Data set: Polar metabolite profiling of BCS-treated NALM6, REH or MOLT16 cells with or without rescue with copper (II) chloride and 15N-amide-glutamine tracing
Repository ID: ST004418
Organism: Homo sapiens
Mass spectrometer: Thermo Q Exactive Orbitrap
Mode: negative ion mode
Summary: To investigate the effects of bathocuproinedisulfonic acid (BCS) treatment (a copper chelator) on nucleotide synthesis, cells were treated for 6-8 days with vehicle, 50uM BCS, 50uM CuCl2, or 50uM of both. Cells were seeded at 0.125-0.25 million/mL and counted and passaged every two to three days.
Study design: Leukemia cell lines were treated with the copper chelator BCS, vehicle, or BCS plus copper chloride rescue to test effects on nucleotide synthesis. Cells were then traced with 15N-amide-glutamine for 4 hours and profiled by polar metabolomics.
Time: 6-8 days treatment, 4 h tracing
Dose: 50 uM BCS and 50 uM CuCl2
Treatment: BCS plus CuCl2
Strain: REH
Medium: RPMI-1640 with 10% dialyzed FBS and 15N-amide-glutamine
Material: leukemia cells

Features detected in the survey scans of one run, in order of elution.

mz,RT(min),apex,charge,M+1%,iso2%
367.035,9.23,4.6e5,-,-,-
340.061,9.23,4.4e5,-,-,-
359.059,9.25,1.7e6,-,-,-
351.080,9.25,1.4e6,-,-,-
157.015,9.25,1.3e6,-,-,-
117.010,9.25,1.1e6,-,-,-
382.063,9.25,5.4e5,-,-,-
310.078,9.25,5.1e5,-,-,-
303.466,9.25,4.9e5,-,-,-
351.235,9.25,4.5e5,-,-,-
332.076,9.28,1.4e6,-,-,-
335.044,9.28,1.1e6,-,-,-
392.065,9.28,9.3e5,-,-,-
363.038,9.28,9.0e5,-,-,-
154.016,9.28,8.6e5,-,-,-
353.993,9.28,6.8e5,-,-,-
263.042,9.28,6.8e5,-,-,-
350.977,9.28,5.1e5,-,-,-
361.024,9.28,5.0e5,-,-,-
346.045,9.28,4.8e5,-,-,-
386.115,9.28,4.3e5,-,-,-
351.040,9.30,2.8e5,-,-,-
131.037,9.30,1.5e6,-,-,-
607.940,9.30,1.4e6,-,-,-
88.012,9.30,9.0e5,-,-,-
231.063,9.30,8.4e5,-,-,-
302.045,9.30,4.7e5,-,-,-
359.021,9.32,2.1e5,-,-,-
375.003,9.33,1.7e6,-,-,-
389.014,9.33,1.3e6,-,-,-
426.956,9.33,5.1e5,-,-,-
341.110,9.35,1.8e5,-,-,-
85.030,9.35,2.6e6,-,-,-
257.982,9.35,2.5e6,-,-,-
406.009,9.35,2.5e6,1,21,-
253.003,9.35,2.1e6,-,-,-
131.048,9.35,1.6e6,-,-,-
361.048,9.35,1.5e6,-,-,-
73.029,9.35,1.2e6,-,-,-
571.054,9.35,9.7e5,-,-,-
262.077,9.35,8.3e5,1,6,-
234.993,9.35,8.2e5,-,-,-
265.020,9.35,6.5e5,-,-,-
608.943,9.35,5.5e5,-,-,-
445.091,9.35,4.3e5,-,-,-
328.050,9.35,4.0e5,-,-,-
354.066,9.37,5.1e5,-,-,-
423.080,9.37,1.8e5,-,-,-
229.977,9.38,1.5e6,-,-,-
213.983,9.38,1.2e6,-,-,-
170.011,9.38,1.0e6,-,-,-
308.982,9.38,6.6e5,-,-,-
376.006,9.38,5.1e5,-,-,-
534.079,9.38,4.3e5,-,-,-
436.025,9.38,4.1e5,-,-,-
543.062,9.38,4.0e5,-,-,-
375.016,9.38,3.8e5,-,-,-
393.014,9.40,1.4e6,1,8,-
83.014,9.40,1.3e6,-,-,-
333.068,9.40,8.9e5,-,-,-
128.009,9.40,6.5e5,-,-,-
276.988,9.40,5.2e5,-,-,-
445.076,9.40,4.4e5,-,-,-
459.088,9.40,4.4e5,-,-,-
409.044,9.40,4.3e5,-,-,-
449.107,9.40,4.1e5,-,-,-
175.003,9.42,2.5e6,-,-,-
350.050,9.42,5.7e5,-,-,-
410.102,9.42,4.6e5,-,-,-
346.045,9.42,3.7e5,-,-,-
432.062,9.44,1.8e5,-,-,-
161.047,9.45,1.1e6,-,-,-
549.060,9.45,7.4e5,-,-,-
337.090,9.45,6.7e5,-,-,-
291.073,9.45,4.6e5,-,-,-
496.096,9.45,3.3e5,-,-,-
348.058,9.45,3.3e5,-,-,-
345.058,9.47,1.2e6,1,10,-
437.021,9.47,7.8e5,-,-,-
535.076,9.47,6.7e5,1,50,-
391.089,9.47,5.2e5,1,6,-
133.016,9.47,4.3e5,-,-,-
394.946,9.47,4.2e5,-,-,-
262.057,9.47,3.9e5,-,-,-
373.028,9.47,3.7e5,-,-,-
447.060,9.47,3.6e5,-,-,-
567.031,9.47,3.6e5,-,-,-
372.031,9.47,2.7e5,-,-,-
327.048,9.49,1.3e6,-,-,-
468.101,9.50,8.1e5,1,8,-
219.052,9.50,7.6e5,-,-,-
303.466,9.50,5.4e5,-,-,-
254.992,9.50,4.2e5,-,-,-
367.034,9.50,3.8e5,-,-,-
255.063,9.50,3.8e5,-,-,-
436.082,9.50,3.3e5,-,-,-
551.072,9.50,2.9e5,-,-,-
529.088,9.50,2.8e5,-,-,-
291.975,9.50,2.6e5,-,-,-
339.058,9.52,1.0e6,-,-,-
278.060,9.52,8.8e5,-,-,-
489.071,9.52,6.9e5,-,-,-
146.019,9.52,6.5e5,-,-,-
76.970,9.52,6.4e5,-,-,-
481.085,9.52,3.6e5,-,-,-
394.986,9.52,3.1e5,-,-,-
265.021,9.52,2.7e5,-,-,-
366.988,9.52,2.6e5,-,-,-
514.106,9.52,2.6e5,-,-,-
365.995,9.52,2.4e5,-,-,-
293.072,9.52,2.2e5,-,-,-
161.011,9.54,8.9e5,-,-,-
387.068,9.54,4.0e5,-,-,-
251.042,9.54,3.6e5,-,-,-
91.022,9.54,3.0e5,-,-,-
229.036,9.54,2.9e5,-,-,-
229.047,9.54,2.6e5,-,-,-
259.058,9.54,2.5e5,-,-,-
384.080,9.54,2.5e5,-,-,-
398.095,9.54,2.4e5,-,-,-
519.081,9.54,2.1e5,1,31,-
407.045,9.54,2.1e5,-,-,-
111.010,9.57,2.7e6,-,-,-
321.047,9.57,1.7e6,-,-,-
292.068,9.57,1.2e6,-,-,-
461.075,9.57,9.4e5,1,28,-
170.011,9.57,7.4e5,-,-,-
389.085,9.57,5.8e5,-,-,-
505.066,9.57,3.9e5,-,-,-
200.026,9.57,3.8e5,-,-,-
259.046,9.57,3.5e5,-,-,-
390.999,9.57,2.9e5,-,-,-
507.081,9.57,2.8e5,-,-,-
290.991,9.57,2.3e5,-,-,-
360.095,9.57,2.1e5,-,-,-
452.107,9.57,2.1e5,-,-,-
534.124,9.59,2.6e6,1,22,-
247.047,9.59,9.3e5,-,-,-
381.982,9.59,8.8e5,1,16,-
152.990,9.59,8.1e5,-,-,-
200.999,9.59,6.9e5,-,-,-
338.074,9.59,4.3e5,-,-,-
327.034,9.59,3.2e5,-,-,-
290.052,9.59,3.1e5,-,-,-
96.978,9.59,3.0e5,-,-,-
231.052,9.59,2.7e5,-,-,-
376.089,9.59,2.6e5,-,-,-
322.079,9.59,2.3e5,-,-,-
360.026,9.59,2.1e5,-,-,-
389.035,9.61,5.9e5,-,-,-
390.082,9.61,4.8e5,-,-,-
386.067,9.62,1.5e6,-,-,-
89.025,9.62,1.2e6,-,-,-
392.053,9.62,1.2e6,-,-,-
344.061,9.62,8.5e5,-,-,-
317.033,9.62,7.4e5,-,-,-
319.079,9.62,5.4e5,-,-,-
206.032,9.62,5.3e5,-,-,-
337.042,9.62,4.5e5,-,-,-
208.047,9.62,4.0e5,-,-,-
293.052,9.62,3.9e5,-,-,-
185.988,9.62,3.7e5,-,-,-
265.021,9.62,3.5e5,-,-,-
309.047,9.62,3.1e5,-,-,-
322.051,9.62,2.8e5,-,-,-
732.139,9.62,2.5e5,-,-,-
316.037,9.62,2.4e5,-,-,-
152.013,9.62,2.4e5,-,-,-
379.089,9.62,2.3e5,-,-,-
394.064,9.62,1.9e5,-,-,-
483.106,9.62,1.8e5,-,-,-
303.037,9.62,1.8e5,-,-,-
345.029,9.62,1.7e5,-,-,-
505.145,9.64,3.7e5,1,29,-
102.057,9.64,1.7e6,-,-,-
152.061,9.64,1.4e6,-,-,-
409.100,9.64,1.1e6,-,-,-
74.025,9.64,5.5e5,-,-,-
358.092,9.64,4.8e5,1,10,-
122.987,9.64,3.8e5,-,-,-
249.062,9.64,3.8e5,-,-,-
287.042,9.64,3.5e5,-,-,-
142.016,9.64,2.2e5,-,-,-
152.037,9.64,1.9e5,-,-,-
333.028,9.64,1.9e5,-,-,-
393.069,9.64,1.8e5,-,-,-
550.120,9.66,6.7e5,1,24,17
319.049,9.66,3.1e5,-,-,-
244.060,9.67,2.1e6,-,-,-
573.032,9.67,1.9e6,1,30,11
214.050,9.67,1.6e6,-,-,-
147.045,9.67,1.1e6,-,-,-
168.029,9.67,1.1e6,-,-,-
83.014,9.67,1.0e6,-,-,-
104.036,9.67,7.9e5,-,-,-
154.016,9.67,7.8e5,-,-,-
408.060,9.67,6.7e5,1,17,-
329.113,9.67,5.4e5,1,24,-
535.028,9.67,3.9e5,-,-,-
242.177,9.67,3.2e5,-,-,-
229.036,9.67,2.9e5,-,-,-
409.009,9.67,2.7e5,-,-,-
426.071,9.67,2.6e5,-,-,-
331.049,9.67,2.6e5,-,-,-
315.082,9.67,2.5e5,-,-,-
131.025,9.67,2.0e5,-,-,-
217.036,9.67,1.9e5,-,-,-
391.069,9.67,1.9e5,-,-,-
323.063,9.69,2.1e6,1,13,-
169.993,9.69,1.2e6,-,-,-
349.042,9.69,9.3e5,-,-,-
398.003,9.69,6.3e5,-,-,-
146.042,9.69,6.0e5,-,-,-
405.068,9.69,4.5e5,-,-,-
580.066,9.69,3.3e5,-,-,-
568.130,9.69,3.2e5,1,40,-
276.073,9.69,2.8e5,-,-,-
166.056,9.69,2.8e5,-,-,-
108.044,9.69,2.7e5,-,-,-
295.068,9.69,2.7e5,-,-,-
229.959,9.69,2.5e5,-,-,-
137.026,9.69,2.1e5,-,-,-
118.016,9.69,2.0e5,-,-,-
171.031,9.69,1.7e5,-,-,-
589.027,9.71,6.9e5,1,23,5
168.045,9.71,5.6e5,-,-,-
160.027,9.71,4.2e5,-,-,-
488.074,9.71,1.8e5,-,-,-
353.009,9.74,6.0e5,1,11,-
262.018,9.74,5.6e5,1,18,-
134.049,9.74,3.3e5,-,-,-
306.009,9.74,2.3e5,-,-,-
273.093,9.74,1.8e5,-,-,-
139.025,9.76,4.5e5,-,-,-
185.970,9.76,3.7e5,-,-,-
172.027,9.76,3.4e5,-,-,-
136.035,9.76,2.3e5,-,-,-
88.041,9.76,1.9e5,-,-,-
350.074,9.78,2.7e5,-,-,-
261.073,9.79,2.2e6,1,13,-
130.053,9.79,3.3e5,-,-,-
123.058,9.79,2.2e5,-,-,-
471.027,9.79,2.0e5,-,-,-
398.994,9.79,1.8e5,-,-,-
686.122,9.81,5.1e5,1,27,-
294.084,9.81,5.0e5,-,-,-
339.960,9.81,9.6e5,1,20,11
278.999,9.81,4.4e5,-,-,-
116.985,9.81,2.4e5,-,-,-
361.023,9.83,5.3e5,-,-,-
137.042,9.84,1.6e6,-,-,-
327.048,9.84,4.1e5,-,-,-
131.037,9.84,3.7e5,-,-,-
179.047,9.84,2.0e5,-,-,-
259.978,9.84,1.8e5,-,-,-
197.978,9.86,2.9e5,-,-,-
154.997,9.86,2.2e5,-,-,-
200.987,9.86,1.7e5,-,-,-
201.053,9.86,1.7e5,-,-,-
307.065,9.88,2.4e6,1,12,-
251.025,9.88,2.1e6,2,25,-
124.000,9.88,1.8e6,-,-,-
320.063,9.88,1.8e6,1,12,-
88.988,9.88,8.3e5,-,-,-
525.038,9.88,8.1e5,1,21,-
126.021,9.88,4.7e5,-,-,-
175.038,9.88,4.7e5,-,-,-
197.058,9.88,3.5e5,-,-,-
374.086,9.88,3.2e5,-,-,-
177.005,9.88,2.7e5,-,-,-
569.013,9.88,2.3e5,1,32,-
334.127,9.88,2.2e5,-,-,-
109.042,9.88,2.2e5,-,-,-
181.063,9.88,2.1e5,-,-,-
152.037,9.88,2.1e5,-,-,-
115.042,9.88,2.1e5,-,-,-
175.051,9.88,1.9e5,-,-,-
83.025,9.88,1.8e5,-,-,-
89.025,9.91,2.1e6,-,-,-
199.984,9.91,1.6e6,-,-,-
80.965,9.91,5.4e5,-,-,-
335.063,9.91,5.1e5,-,-,-
118.053,9.91,4.8e5,-,-,-
226.084,9.91,2.9e5,-,-,-
697.053,9.91,2.7e5,-,-,-
198.987,9.91,1.9e5,-,-,-
347.039,9.93,2.6e6,1,12,-
99.009,9.93,1.8e6,-,-,-
78.959,9.93,5.3e5,-,-,-
114.021,9.93,4.2e5,-,-,-
98.025,9.93,3.2e5,-,-,-
143.109,9.93,2.9e5,-,-,-
286.051,9.93,2.7e5,-,-,-
102.020,9.93,2.7e5,-,-,-
219.176,9.93,2.6e5,-,-,-
979.131,9.93,2.5e5,-,-,-
197.997,9.93,2.3e5,-,-,-
115.078,9.93,2.1e5,-,-,-
205.530,9.93,2.0e5,-,-,-
362.054,9.93,1.9e5,-,-,-
260.072,9.93,1.8e5,-,-,-
192.989,9.93,1.7e5,-,-,-
558.066,9.93,1.7e5,-,-,-
675.070,9.95,1.7e6,1,23,12
259.058,9.95,4.6e5,-,-,-
319.031,9.96,9.6e5,-,-,-
175.087,9.96,4.5e5,-,-,-
364.038,9.96,3.1e5,-,-,-
199.992,9.96,2.9e5,-,-,-
717.065,9.96,2.3e5,-,-,-
678.074,9.96,2.2e5,-,-,-
168.014,9.96,2.0e5,-,-,-
343.021,9.98,6.1e5,-,-,-
341.046,9.98,2.0e5,-,-,-
291.084,9.98,1.0e6,1,11,-
72.993,9.98,6.0e5,-,-,-
247.094,9.98,3.6e5,-,-,-
124.042,9.98,3.0e5,-,-,-
108.005,9.98,2.8e5,-,-,-
193.063,9.98,2.2e5,-,-,-
232.047,9.98,2.1e5,-,-,-
142.053,9.98,2.0e5,-,-,-
151.053,9.98,2.0e5,-,-,-
151.995,9.98,1.8e5,-,-,-
363.035,10.01,2.7e6,-,-,-
275.042,10.01,1.3e6,1,11,-
175.019,10.01,8.6e5,-,-,-
446.034,10.01,8.0e5,1,14,4
213.003,10.01,4.2e5,-,-,-
199.026,10.01,3.4e5,-,-,-
191.010,10.01,2.7e5,-,-,-
119.000,10.01,2.3e5,-,-,-
359.063,10.01,2.0e5,-,-,-
385.017,10.01,2.0e5,-,-,-
89.025,10.03,2.7e6,-,-,-
351.058,10.03,1.3e6,1,13,-
274.058,10.03,6.6e5,-,-,-
160.042,10.03,4.8e5,-,-,-
175.037,10.03,4.6e5,-,-,-
175.089,10.03,3.9e5,-,-,-
144.032,10.03,3.7e5,-,-,-
153.032,10.03,2.2e5,-,-,-
458.041,10.03,2.0e5,-,-,-
232.084,10.03,1.7e5,-,-,-
233.155,10.03,1.7e5,-,-,-
71.014,10.05,1.0e6,-,-,-
189.053,10.05,5.5e5,-,-,-
364.070,10.05,3.5e5,-,-,-
289.021,10.05,3.1e5,-,-,-
339.049,10.05,3.0e5,-,-,-
154.053,10.05,2.9e5,-,-,-
147.024,10.05,2.1e5,-,-,-
413.067,10.08,8.0e5,1,21,-
191.030,10.08,4.2e5,-,-,-
249.062,10.08,3.0e5,-,-,-
248.078,10.08,2.5e5,-,-,-
433.084,10.08,1.8e5,-,-,-
165.021,10.10,2.9e5,-,-,-
110.993,10.10,2.6e5,-,-,-
156.014,10.10,1.9e5,-,-,-
81.046,10.10,1.7e5,-,-,-
381.046,10.12,2.1e6,1,10,-
426.023,10.12,1.6e6,-,-,-
428.017,10.12,1.2e6,-,-,-
351.058,10.12,9.5e5,-,-,-
335.044,10.12,5.6e5,-,-,-
380.052,10.12,5.0e5,-,-,-
394.053,10.12,4.9e5,-,-,-
426.071,10.12,4.9e5,-,-,-
383.064,10.12,3.5e5,-,-,-
380.065,10.12,2.6e5,-,-,-
353.054,10.12,2.4e5,-,-,-
397.043,10.12,2.3e5,-,-,-
327.035,10.12,2.1e5,-,-,-
394.944,10.12,1.7e5,-,-,-
129.016,10.13,3.9e5,-,-,-
396.971,10.13,3.2e5,-,-,-
318.095,10.13,3.1e5,-,-,-
381.543,10.13,2.4e5,-,-,-
219.176,10.13,2.4e5,-,-,-
382.081,10.15,5.7e5,-,-,-
457.057,10.15,5.0e5,-,-,-
267.073,10.15,3.2e5,-,-,-
218.032,10.18,1.3e6,-,-,-
303.033,10.18,8.4e5,1,13,-
128.001,10.18,7.7e5,-,-,-
339.058,10.18,6.2e5,1,15,-
314.042,10.18,1.8e5,-,-,-
116.037,10.18,1.7e5,-,-,-
191.030,10.20,8.8e5,-,-,-
303.531,10.20,8.4e5,-,-,-
100.989,10.20,2.0e5,-,-,-
278.948,10.22,8.4e5,1,24,15
71.014,10.22,2.7e6,-,-,-
302.534,10.22,6.8e5,-,-,-
217.036,10.22,3.2e5,-,-,-
129.028,10.22,2.9e5,-,-,-
232.947,10.22,2.2e5,-,-,-
583.026,10.22,1.9e5,-,-,-
147.025,10.25,1.1e6,-,-,-
